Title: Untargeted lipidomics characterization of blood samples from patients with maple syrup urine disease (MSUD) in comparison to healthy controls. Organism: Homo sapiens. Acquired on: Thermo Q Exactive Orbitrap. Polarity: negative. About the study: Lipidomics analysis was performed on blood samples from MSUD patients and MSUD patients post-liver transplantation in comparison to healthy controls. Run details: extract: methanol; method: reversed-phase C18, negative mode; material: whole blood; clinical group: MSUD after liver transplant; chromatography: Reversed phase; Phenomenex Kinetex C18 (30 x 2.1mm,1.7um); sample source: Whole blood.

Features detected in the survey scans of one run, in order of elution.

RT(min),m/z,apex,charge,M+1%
3.06,737.5659,8.1e4,-,-
3.06,187.6669,7.2e4,-,-
3.06,387.0261,7.2e4,-,-
3.06,419.2564,7.1e4,-,-
3.06,744.5160,5.6e4,-,-
3.06,221.0662,4.6e4,-,-
3.06,625.4686,4.1e4,-,-
3.07,833.5761,7.8e4,-,-
3.07,152.9945,5.9e4,-,-
3.07,367.3581,4.6e4,-,-
3.07,341.2055,4.4e4,-,-
3.07,221.1210,3.2e4,-,-
3.07,139.0056,2.8e4,-,-
3.07,390.2946,2.8e4,-,-
3.08,892.5181,1.7e5,1,50
3.08,679.4714,1.6e5,1,56
3.08,952.4826,9.5e4,-,-
3.08,209.1381,6.4e4,-,-
3.09,381.3735,5.2e4,-,-
3.10,535.3577,1.0e5,-,-
3.10,595.3752,5.7e4,-,-
3.10,203.1368,5.5e4,-,-
3.10,534.3546,5.3e4,-,-
3.10,299.1493,3.9e4,-,-
3.12,639.4845,9.0e4,-,-
3.13,903.5921,1.4e5,-,-
3.13,1468.0936,1.3e5,-,-
3.13,616.4731,1.0e5,-,-
3.15,718.4817,9.4e4,-,-
3.15,690.5611,9.0e4,-,-
3.15,197.1380,6.6e4,-,-
3.17,515.3893,1.3e5,-,-
3.18,683.5020,1.4e5,-,-
3.18,766.6036,1.2e5,-,-
3.20,327.2328,1.7e5,-,-
3.20,158.9379,1.4e5,-,-
3.20,293.1792,1.4e5,-,-
3.20,625.3996,1.1e5,-,-
3.20,187.0600,1.1e5,-,-
3.20,273.0978,9.8e4,-,-
3.20,173.0444,8.6e4,-,-
3.20,425.3636,8.4e4,-,-
3.20,239.0772,7.0e4,-,-
3.22,304.2361,1.3e5,-,-
3.22,714.5596,1.3e5,-,-
3.22,309.1740,1.2e5,-,-
3.22,134.8932,1.1e5,-,-
3.22,245.1025,5.4e4,-,-
3.22,273.1343,5.1e4,-,-
3.22,259.1185,3.5e4,-,-
3.24,796.5874,9.9e4,-,-
3.24,536.4064,8.2e4,-,-
3.26,880.6064,1.0e5,-,-
3.28,681.5310,1.2e5,-,-
3.28,329.2486,9.1e4,-,-
3.29,461.3486,1.1e5,-,-
3.29,255.2398,6.2e4,-,-
3.29,223.0194,5.5e4,-,-
3.31,686.5167,6.5e4,-,-
3.34,829.6464,1.3e5,-,-
3.34,536.3804,1.1e5,-,-
3.36,728.5954,1.3e5,-,-
3.36,331.2641,1.2e5,-,-
3.38,699.4793,1.5e5,-,-
3.40,922.6526,1.5e5,-,-
3.40,716.5537,1.2e5,-,-
3.42,509.3616,1.1e5,-,-
3.46,726.5821,1.7e5,-,-
3.46,908.6754,1.6e5,-,-
3.46,792.5826,1.4e5,1,57
3.48,720.6151,1.2e5,-,-
3.48,149.0083,4.5e4,-,-
3.50,960.7056,1.4e5,-,-
3.50,519.3905,8.2e4,-,-
3.50,375.2938,6.9e4,-,-
3.50,1126.8653,6.8e4,-,-
3.50,235.9787,4.3e4,-,-
3.52,971.6820,1.6e5,1,50
3.52,1139.8752,1.2e5,1,73
3.52,1015.7195,1.1e5,-,-
3.52,1069.9272,1.1e5,1,79
3.52,729.5996,9.9e4,-,-
3.55,981.7268,1.0e5,-,-
3.56,962.7204,1.4e5,-,-
3.56,1125.8611,1.2e5,-,-
3.56,764.6768,9.0e4,-,-
3.56,1097.9562,7.4e4,1,89
3.56,870.6233,5.2e4,-,-
3.56,763.5882,4.7e4,-,-
3.58,788.6389,1.7e5,-,-
3.58,972.8060,1.7e5,-,-
3.58,930.8857,1.6e5,1,67
3.58,986.8218,1.3e5,-,-
3.58,860.6535,1.2e5,-,-
3.58,1475.9934,9.8e4,-,-
3.58,366.2213,6.7e4,-,-
3.58,1478.0068,6.2e4,-,-
3.58,792.6711,4.9e4,-,-
3.59,1451.9900,1.6e5,1,63
3.59,927.7570,1.4e5,1,72
3.59,623.6183,1.0e5,-,-
3.59,306.2009,7.8e4,-,-
3.59,425.1854,6.8e4,-,-
3.59,669.6210,6.0e4,-,-
3.59,297.0472,4.8e4,-,-
3.60,940.7361,1.5e5,1,57
3.60,606.4489,1.2e5,-,-
3.60,1153.8938,9.9e4,1,79
3.60,737.4702,8.6e4,-,-
3.60,843.5949,3.9e4,-,-
3.61,982.7428,8.8e4,-,-
3.62,778.6932,1.2e5,-,-
3.62,762.6231,1.1e5,-,-
3.62,770.6646,9.7e4,-,-
3.62,678.6393,8.9e4,-,-
3.62,915.7574,8.1e4,-,-
3.62,479.4836,7.3e4,-,-
3.62,946.7898,6.6e4,-,-
3.62,741.6815,5.7e4,-,-
3.62,966.7505,5.5e4,-,-
3.62,918.7163,5.2e4,-,-
3.62,944.7317,4.5e4,-,-
3.62,149.0597,3.9e4,-,-
3.62,741.5273,3.6e4,-,-
3.62,753.5620,3.6e4,-,-
3.63,790.6540,1.5e5,1,52
3.63,760.6826,1.5e5,-,-
3.63,932.9016,1.4e5,-,-
3.63,838.6716,1.0e5,-,-
3.63,988.8364,1.0e5,1,77
3.63,1336.2473,8.6e4,-,-
3.64,718.6717,1.1e5,-,-
3.64,772.5295,4.1e4,-,-
3.66,754.6924,1.6e5,-,-
3.66,699.6272,1.4e5,-,-
3.66,662.6448,1.3e5,-,-
3.66,942.7537,1.0e5,1,77
3.66,919.7149,5.4e4,-,-
3.66,763.5117,4.0e4,-,-
3.66,935.7042,1.5e5,-,-
3.66,929.7736,1.3e5,1,65
3.66,908.6857,1.3e5,1,63
3.66,680.6565,1.3e5,1,48
3.66,984.7650,1.2e5,1,69
3.66,957.7770,8.2e4,-,-
3.66,934.6978,5.6e4,-,-
3.66,706.6714,5.6e4,-,-
3.66,765.5277,5.3e4,-,-
3.66,907.7174,4.5e4,-,-
3.66,673.5639,3.8e4,-,-
3.68,762.6981,5.8e4,-,-
3.68,727.6566,5.0e4,-,-
3.68,841.5791,3.3e4,-,-
3.68,255.2453,3.1e4,-,-
3.69,720.6882,1.7e5,1,53
3.69,874.6668,1.0e5,-,-
3.69,168.9884,8.6e4,-,-
3.69,507.5145,5.7e4,-,-
3.70,704.5691,7.8e4,-,-
3.70,933.7771,4.8e4,-,-
3.70,687.5794,4.7e4,-,-
3.71,708.6877,1.1e5,-,-
3.71,750.6982,5.4e4,-,-
3.71,959.7942,4.3e4,-,-
3.71,782.7255,4.1e4,-,-
3.71,790.5382,3.3e4,-,-
3.71,680.5513,2.9e4,-,-
3.71,423.4211,2.8e4,-,-
3.72,677.5510,1.3e5,1,52
3.72,986.7797,8.4e4,1,67
3.72,875.6720,6.0e4,-,-
3.72,739.5103,4.8e4,-,-
3.72,752.7136,4.2e4,-,-
3.72,843.8542,2.9e4,-,-
3.73,722.7037,1.6e5,1,56
3.73,764.7145,8.5e4,1,56
3.73,765.6615,3.1e4,-,-
3.73,312.2990,2.3e4,-,-
3.74,134.8934,1.8e5,-,-
3.74,833.6450,4.9e4,1,58
3.74,227.0147,2.2e4,-,-
3.74,834.7569,4.0e4,-,-
3.74,681.5311,2.3e4,-,-
3.75,761.5586,1.1e5,1,75
3.75,136.8904,6.7e4,-,-
3.75,766.7297,6.1e4,-,-
3.75,810.7563,3.7e4,-,-
3.76,885.6734,4.4e4,-,-
3.76,325.2033,2.8e4,-,-
3.76,935.6912,2.7e4,-,-
3.76,665.3560,2.5e4,-,-
3.76,325.3113,2.2e4,-,-
3.77,383.1436,6.8e4,-,-
3.77,381.3741,6.5e4,-,-
3.77,774.6369,6.0e4,1,53
3.77,886.6780,4.9e4,-,-
3.77,520.3515,3.5e4,-,-
3.77,822.5734,3.0e4,-,-
3.78,861.6752,1.4e5,1,81
3.78,911.6907,1.2e5,1,66
